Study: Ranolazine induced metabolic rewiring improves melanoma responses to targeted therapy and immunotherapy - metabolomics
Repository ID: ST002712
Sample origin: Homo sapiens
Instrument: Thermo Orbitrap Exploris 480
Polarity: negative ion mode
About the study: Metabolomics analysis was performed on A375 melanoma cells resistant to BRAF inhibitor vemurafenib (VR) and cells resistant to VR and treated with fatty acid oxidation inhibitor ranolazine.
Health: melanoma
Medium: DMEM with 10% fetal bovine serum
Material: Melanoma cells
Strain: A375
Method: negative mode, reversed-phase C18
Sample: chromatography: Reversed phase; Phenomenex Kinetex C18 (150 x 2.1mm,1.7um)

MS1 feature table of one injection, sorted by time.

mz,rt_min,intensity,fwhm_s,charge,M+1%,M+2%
419.151,3.72,2.9e5,18,-,-,-
180.034,3.72,1.2e5,4,-,-,-
366.223,3.72,1.2e5,4,-,-,-
276.054,3.72,1.2e5,5,-,-,-
534.355,3.72,7.0e4,5,-,-,-
273.075,3.72,6.7e4,8,-,-,-
367.215,3.72,6.1e4,6,-,-,-
128.010,3.72,6.0e5,8,-,-,-
87.009,3.72,5.5e5,1,-,-,-
159.942,3.72,8.1e4,7,-,-,-
342.173,3.72,6.7e4,3,-,-,-
221.121,3.73,6.7e5,20,1,9,-
411.234,3.73,5.2e4,13,-,-,-
127.001,3.73,6.3e5,4,-,-,-
106.040,3.73,2.3e5,1,-,-,-
157.051,3.73,5.3e5,1,-,-,-
171.067,3.73,3.2e5,1,-,-,-
114.020,3.73,1.4e5,9,-,-,-
237.098,3.74,7.6e4,5,-,-,-
389.326,3.74,6.2e4,2,-,-,-
345.156,3.74,5.8e4,5,-,-,-
365.219,3.74,7.2e5,7,-,-,-
305.197,3.74,5.4e5,6,1,12,-
100.004,3.74,1.0e5,8,-,-,-
535.413,3.74,9.9e4,5,-,-,-
329.288,3.74,6.2e4,4,-,-,-
112.955,3.74,6.1e4,11,-,-,-
72.993,3.75,3.5e5,9,-,-,-
901.581,3.75,2.8e5,4,-,-,-
473.385,3.75,2.6e5,5,-,-,-
154.966,3.75,2.6e5,12,-,-,-
533.352,3.75,1.8e5,4,-,-,-
702.597,3.75,1.6e5,5,-,-,-
721.503,3.75,1.6e5,4,1,41,-
849.550,3.75,1.2e5,2,1,44,-
200.986,3.75,9.9e4,4,-,-,-
175.080,3.75,9.2e4,5,-,-,-
607.422,3.75,7.1e4,2,-,-,-
618.485,3.75,7.0e4,5,-,-,-
231.932,3.75,6.6e4,5,-,-,-
